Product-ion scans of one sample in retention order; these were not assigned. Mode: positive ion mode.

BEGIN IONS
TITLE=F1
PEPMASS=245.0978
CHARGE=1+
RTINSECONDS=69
85.029 3
86.097 3
95.049 3
98.060 3
111.044 5
114.091 3
115.095 3
126.055 5
128.070 3
132.066 6
185.093 3
227.105 3
228.179 6
245.099 100
END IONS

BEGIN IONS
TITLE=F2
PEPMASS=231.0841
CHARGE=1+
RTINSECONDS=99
84.045 1
95.049 1
97.029 1
98.984 1
107.050 1
111.044 2
130.086 2
157.102 2
171.117 1
185.133 1
186.127 2
213.126 2
214.050 2
231.084 100
END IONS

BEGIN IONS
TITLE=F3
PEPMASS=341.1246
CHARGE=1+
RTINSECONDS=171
175.075 8
189.091 12
203.107 10
217.085 13
231.101 12
239.058 9
259.097 11
277.108 15
295.120 9
305.104 11
309.103 13
323.118 19
323.160 11
341.126 100
END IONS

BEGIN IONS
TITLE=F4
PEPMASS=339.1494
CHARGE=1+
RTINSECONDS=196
173.096 29
187.112 27
201.091 29
215.107 33
229.122 33
243.101 24
257.117 27
261.115 24
275.129 43
293.140 28
303.124 35
307.128 27
321.137 46
339.146 100
END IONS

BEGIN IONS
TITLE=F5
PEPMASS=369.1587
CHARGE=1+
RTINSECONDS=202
173.096 52
189.091 51
217.122 49
231.101 51
245.117 73
273.113 59
287.128 89
291.123 53
305.103 48
305.139 100
319.127 48
333.134 89
351.145 94
369.154 82
END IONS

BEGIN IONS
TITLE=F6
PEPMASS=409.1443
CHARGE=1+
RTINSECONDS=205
239.108 22
257.118 26
271.133 22
285.112 30
299.129 28
303.123 23
327.123 28
331.120 26
345.134 43
363.146 27
373.128 34
377.129 24
391.139 50
409.150 100
END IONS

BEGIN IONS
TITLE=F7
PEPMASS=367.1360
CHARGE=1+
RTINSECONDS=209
215.107 22
229.122 20
243.101 26
257.117 23
275.129 24
285.112 19
289.108 23
303.124 36
303.160 20
321.134 29
331.118 22
349.130 38
349.167 21
367.140 100
END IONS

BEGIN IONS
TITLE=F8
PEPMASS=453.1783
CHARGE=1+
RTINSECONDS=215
109.065 35
255.102 41
283.133 44
285.113 34
315.124 35
329.140 42
339.123 33
343.154 38
357.134 48
371.149 46
389.163 42
417.153 39
435.168 63
453.185 100
END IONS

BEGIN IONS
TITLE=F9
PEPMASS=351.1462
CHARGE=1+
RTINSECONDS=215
157.102 15
185.096 15
199.112 17
203.107 15
227.107 20
241.123 19
245.116 19
259.133 19
273.113 19
287.129 28
305.140 26
315.123 19
333.136 36
351.144 100
END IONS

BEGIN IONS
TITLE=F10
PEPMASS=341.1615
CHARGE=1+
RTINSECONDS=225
109.065 80
123.080 83
137.060 90
175.112 60
179.070 98
189.091 57
197.081 59
203.107 57
217.122 100
245.117 60
277.144 93
295.202 79
305.139 70
323.149 62
END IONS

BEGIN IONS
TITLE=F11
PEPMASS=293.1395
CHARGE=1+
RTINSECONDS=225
86.096 20
120.081 18
145.101 17
159.117 19
173.096 21
180.102 23
187.112 29
201.128 19
215.106 17
229.122 24
232.133 17
247.132 26
275.129 35
293.138 100
END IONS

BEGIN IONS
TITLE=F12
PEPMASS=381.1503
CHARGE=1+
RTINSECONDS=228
215.107 26
229.122 30
257.117 34
271.133 29
275.128 24
285.112 25
289.144 23
303.123 31
317.139 38
335.149 30
345.133 31
345.170 23
363.145 47
381.153 100
END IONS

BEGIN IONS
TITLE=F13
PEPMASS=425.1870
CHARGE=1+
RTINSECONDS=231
119.085 49
213.091 49
227.107 52
241.123 53
269.117 52
283.133 57
287.128 49
301.144 63
329.139 71
343.154 54
347.113 52
361.168 53
407.175 55
425.190 100
END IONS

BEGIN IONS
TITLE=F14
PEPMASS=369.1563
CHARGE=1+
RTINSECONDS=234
113.060 100
141.085 53
203.107 56
217.122 45
231.101 43
245.117 67
259.133 44
273.112 62
287.128 56
291.123 62
305.138 73
333.133 52
351.142 65
369.152 76
END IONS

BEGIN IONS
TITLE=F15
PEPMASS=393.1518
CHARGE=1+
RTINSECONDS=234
227.107 16
241.123 16
255.102 16
255.137 16
269.117 21
283.133 16
287.128 16
301.144 19
315.123 19
329.138 30
347.149 25
375.144 29
375.182 19
393.153 100
END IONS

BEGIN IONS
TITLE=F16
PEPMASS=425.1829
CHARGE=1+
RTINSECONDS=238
227.108 45
241.123 55
269.117 42
273.113 50
283.133 58
301.144 63
311.128 42
329.139 68
343.154 43
347.149 45
361.166 54
389.161 50
407.171 60
425.187 100
END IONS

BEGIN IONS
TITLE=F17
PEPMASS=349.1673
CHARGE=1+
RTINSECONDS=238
157.101 49
199.112 50
227.107 62
245.117 80
259.133 59
273.113 78
287.128 80
287.164 50
291.123 75
305.138 88
315.123 49
315.159 51
333.133 100
333.170 60
END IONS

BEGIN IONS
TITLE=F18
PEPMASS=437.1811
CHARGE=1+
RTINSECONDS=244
109.065 19
189.091 19
267.138 20
281.118 19
295.133 20
313.144 21
327.159 19
341.139 20
345.134 20
359.150 23
373.165 32
401.156 22
419.170 31
437.186 100
END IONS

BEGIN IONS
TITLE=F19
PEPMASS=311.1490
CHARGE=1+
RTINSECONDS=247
123.042 67
123.080 58
137.058 40
163.075 41
187.112 40
191.107 36
195.100 46
205.122 41
233.117 49
247.133 46
251.127 46
265.143 34
293.139 58
311.147 100
END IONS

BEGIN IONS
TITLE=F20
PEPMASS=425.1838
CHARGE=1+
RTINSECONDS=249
109.065 61
123.080 58
187.112 61
227.107 68
241.123 66
269.117 63
283.133 78
287.128 61
301.144 76
329.138 96
347.149 81
361.165 61
407.170 60
425.189 100
END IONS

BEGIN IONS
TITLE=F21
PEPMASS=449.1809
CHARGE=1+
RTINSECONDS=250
109.065 15
119.086 14
173.096 11
265.124 12
279.138 12
283.134 11
311.129 13
325.144 14
339.160 14
371.148 11
385.163 11
403.176 12
431.164 17
449.186 100
END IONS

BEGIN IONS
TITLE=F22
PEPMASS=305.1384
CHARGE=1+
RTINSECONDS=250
109.065 6
157.101 5
171.117 5
185.096 4
199.112 6
217.122 5
231.138 5
245.114 5
257.059 8
259.133 8
259.169 5
287.128 7
287.164 9
305.136 100
END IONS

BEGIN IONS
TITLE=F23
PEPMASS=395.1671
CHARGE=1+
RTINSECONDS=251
215.107 26
229.122 26
243.138 31
257.117 22
271.133 36
289.144 26
299.128 33
313.144 25
317.139 33
331.154 40
335.149 22
359.149 28
377.160 45
395.169 100
END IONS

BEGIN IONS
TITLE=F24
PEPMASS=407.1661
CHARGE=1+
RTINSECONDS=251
241.122 18
255.138 14
269.117 14
283.133 19
297.148 15
301.144 17
311.128 14
329.139 17
343.154 19
347.150 14
361.165 19
375.145 14
389.157 25
407.169 100
END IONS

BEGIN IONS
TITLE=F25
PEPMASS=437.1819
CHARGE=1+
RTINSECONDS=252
109.065 17
123.081 19
253.124 19
267.140 18
271.133 18
299.128 18
313.144 24
341.138 22
359.150 24
373.163 20
387.142 17
401.155 21
419.168 24
437.184 100
END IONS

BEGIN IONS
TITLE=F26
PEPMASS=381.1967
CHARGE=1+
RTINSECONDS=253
123.080 60
209.079 64
215.107 62
229.122 65
257.117 71
275.128 60
285.112 63
285.149 58
303.123 74
317.138 66
345.171 66
349.133 100
363.143 77
363.181 74
END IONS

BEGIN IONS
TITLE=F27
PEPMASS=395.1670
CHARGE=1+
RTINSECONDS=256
123.081 22
215.106 25
229.123 24
243.138 23
257.117 25
271.133 33
285.148 23
299.128 29
313.144 26
317.138 33
331.154 36
359.149 29
377.157 39
395.169 100
END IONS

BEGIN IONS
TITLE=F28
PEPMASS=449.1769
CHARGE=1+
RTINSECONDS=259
83.049 11
93.070 10
107.086 13
109.065 12
123.081 12
145.101 11
157.101 10
173.096 12
283.134 11
325.144 13
385.162 13
389.160 11
431.162 16
449.179 100
END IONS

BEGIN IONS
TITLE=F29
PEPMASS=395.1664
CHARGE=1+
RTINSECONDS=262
109.065 23
123.081 24
229.123 28
243.138 24
257.118 25
271.133 33
285.149 24
289.144 25
299.128 31
317.139 37
331.154 32
359.149 22
377.157 44
395.169 100
END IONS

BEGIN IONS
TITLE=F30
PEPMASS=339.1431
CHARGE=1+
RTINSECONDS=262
107.086 44
109.065 67
111.044 45
123.080 100
215.107 48
233.117 50
233.153 44
261.113 66
275.164 54
277.178 44
293.174 48
303.159 52
321.169 73
339.142 95
END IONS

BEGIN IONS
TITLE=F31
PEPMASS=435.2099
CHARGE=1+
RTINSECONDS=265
107.086 21
109.065 26
119.086 21
123.080 21
173.096 21
187.112 19
297.148 25
311.164 21
339.159 24
357.171 26
371.188 21
389.151 19
417.196 36
435.207 100
END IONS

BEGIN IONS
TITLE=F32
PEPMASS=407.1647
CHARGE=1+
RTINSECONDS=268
109.065 11
241.122 11
255.137 11
269.117 11
283.133 17
301.144 12
315.159 11
329.139 16
343.154 14
343.191 12
361.165 14
375.142 11
389.155 20
407.168 100
END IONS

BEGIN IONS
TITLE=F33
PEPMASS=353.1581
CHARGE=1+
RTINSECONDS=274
109.065 18
123.080 25
159.117 15
187.112 17
215.107 17
229.123 20
247.133 17
257.118 14
275.128 20
289.143 17
293.138 16
307.154 16
335.149 21
353.157 100
END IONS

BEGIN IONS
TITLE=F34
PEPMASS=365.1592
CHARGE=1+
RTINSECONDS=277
123.080 18
171.117 14
199.112 14
227.107 14
241.122 16
259.133 14
287.128 19
301.144 16
301.180 14
305.139 15
319.154 16
347.148 21
347.186 20
365.157 100
END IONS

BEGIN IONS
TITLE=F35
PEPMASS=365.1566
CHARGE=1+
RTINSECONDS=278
123.080 14
157.101 14
171.117 13
227.107 13
241.122 15
259.132 14
287.129 17
301.144 14
301.180 15
319.154 14
329.175 15
347.148 21
347.186 19
365.157 100
END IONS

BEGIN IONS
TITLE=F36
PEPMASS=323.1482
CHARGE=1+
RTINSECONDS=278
109.065 18
119.086 14
123.081 23
175.112 15
203.107 18
217.122 21
231.138 15
245.117 19
263.129 15
277.144 16
287.164 15
305.138 20
305.174 20
323.146 100
END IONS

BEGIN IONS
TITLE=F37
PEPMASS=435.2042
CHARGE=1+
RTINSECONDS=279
109.065 65
119.086 75
121.101 59
123.081 84
157.101 60
161.096 67
297.149 67
311.164 69
339.160 69
353.175 77
357.132 59
371.185 75
399.180 70
417.192 100
END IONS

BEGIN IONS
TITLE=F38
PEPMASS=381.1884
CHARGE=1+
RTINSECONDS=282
109.065 41
121.101 31
123.081 64
171.117 32
187.112 33
215.107 30
229.123 30
257.154 34
285.148 38
303.159 44
317.174 34
345.170 36
363.180 43
381.189 100
END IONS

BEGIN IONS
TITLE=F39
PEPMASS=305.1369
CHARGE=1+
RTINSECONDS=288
109.065 11
157.101 11
159.117 11
171.117 13
185.132 10
199.111 10
217.122 12
245.117 11
245.153 12
259.133 11
259.169 12
287.128 11
287.164 23
305.137 100
END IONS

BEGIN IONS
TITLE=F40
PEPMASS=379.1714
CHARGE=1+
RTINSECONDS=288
123.080 16
241.122 12
255.138 16
273.148 15
283.133 14
291.157 18
301.143 20
315.159 17
319.154 15
329.138 12
333.169 15
343.153 12
361.164 21
379.173 100
END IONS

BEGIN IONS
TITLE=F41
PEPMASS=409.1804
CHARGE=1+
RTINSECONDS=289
95.086 20
109.065 29
123.080 37
253.124 21
267.138 24
271.133 23
285.148 35
313.144 26
331.154 28
345.170 25
359.149 20
363.181 21
391.172 28
409.183 100
END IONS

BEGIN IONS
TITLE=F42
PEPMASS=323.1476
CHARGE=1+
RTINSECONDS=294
107.086 21
109.065 28
111.044 20
123.080 40
137.096 24
159.117 19
179.107 37
203.107 18
217.122 21
259.169 22
277.180 20
305.138 23
305.175 32
323.147 100
END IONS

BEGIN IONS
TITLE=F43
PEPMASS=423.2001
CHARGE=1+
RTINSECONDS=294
97.065 67
107.086 63
109.065 100
123.080 99
135.081 63
173.096 77
193.085 70
229.122 68
285.149 68
299.164 73
327.159 89
345.170 76
387.180 64
405.190 80
END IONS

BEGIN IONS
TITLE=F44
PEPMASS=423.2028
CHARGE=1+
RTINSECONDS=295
97.065 22
107.086 24
109.065 31
119.085 25
123.042 22
123.080 32
157.101 23
161.096 30
229.123 22
285.149 22
327.160 30
345.170 27
405.193 23
423.206 100
END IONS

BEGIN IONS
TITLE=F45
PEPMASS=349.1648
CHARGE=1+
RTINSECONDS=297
123.080 14
157.102 12
159.117 12
171.117 11
229.123 12
243.139 16
261.183 13
271.134 15
285.149 14
289.143 17
303.159 16
331.153 24
331.191 22
349.163 100
END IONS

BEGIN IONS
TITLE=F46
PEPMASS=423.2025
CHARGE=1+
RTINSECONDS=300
95.085 18
107.086 25
109.065 22
119.085 19
123.042 21
123.081 36
135.080 21
159.117 18
161.096 19
285.148 19
327.159 22
363.181 18
405.190 17
423.204 100
END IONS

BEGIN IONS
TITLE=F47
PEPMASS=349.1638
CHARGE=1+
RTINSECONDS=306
107.085 12
109.065 12
123.080 12
187.112 12
229.123 12
243.138 15
257.153 11
271.133 16
285.149 12
289.143 19
303.159 17
331.154 19
331.191 19
349.162 100
END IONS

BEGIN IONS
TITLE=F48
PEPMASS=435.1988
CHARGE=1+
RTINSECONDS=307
95.049 11
95.086 12
97.065 11
107.085 13
109.065 17
123.081 15
135.080 12
157.101 14
285.149 11
371.183 12
389.193 11
399.173 12
417.187 22
435.202 100
END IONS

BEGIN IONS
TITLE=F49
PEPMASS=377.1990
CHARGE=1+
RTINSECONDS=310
81.070 16
107.086 13
119.086 12
121.101 12
123.081 14
171.117 12
271.170 14
281.154 12
285.149 14
299.164 20
313.180 14
317.138 12
359.185 25
377.195 100
END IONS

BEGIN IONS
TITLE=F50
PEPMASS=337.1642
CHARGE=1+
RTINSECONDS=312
107.086 20
109.065 22
109.101 18
119.085 18
121.101 19
123.080 38
135.080 18
217.122 19
231.138 18
259.133 21
277.143 18
319.154 21
319.191 24
337.163 100
END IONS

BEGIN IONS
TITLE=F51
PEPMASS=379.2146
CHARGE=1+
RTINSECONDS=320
107.086 18
109.065 14
109.101 12
119.086 13
121.101 15
123.080 28
159.117 15
291.193 16
301.144 15
301.180 12
329.175 12
333.206 14
361.201 21
379.210 100
END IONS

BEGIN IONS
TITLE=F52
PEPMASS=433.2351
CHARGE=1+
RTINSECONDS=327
95.086 44
97.065 41
109.065 54
109.101 41
111.044 78
121.101 39
123.080 51
129.055 65
157.101 38
161.081 46
183.102 58
193.084 67
215.127 96
323.146 100
END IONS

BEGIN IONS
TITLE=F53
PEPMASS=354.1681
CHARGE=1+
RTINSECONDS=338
90.995 20
113.060 100
149.036 73
END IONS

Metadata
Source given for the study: environmental samples
MS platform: Q Exactive
Material: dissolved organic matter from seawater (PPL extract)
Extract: solid phase extraction (PPL), methanol
Method: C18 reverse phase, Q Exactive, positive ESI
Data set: Lab ETNP 2017 and 2018
Tags: DOM, marine metabolomes
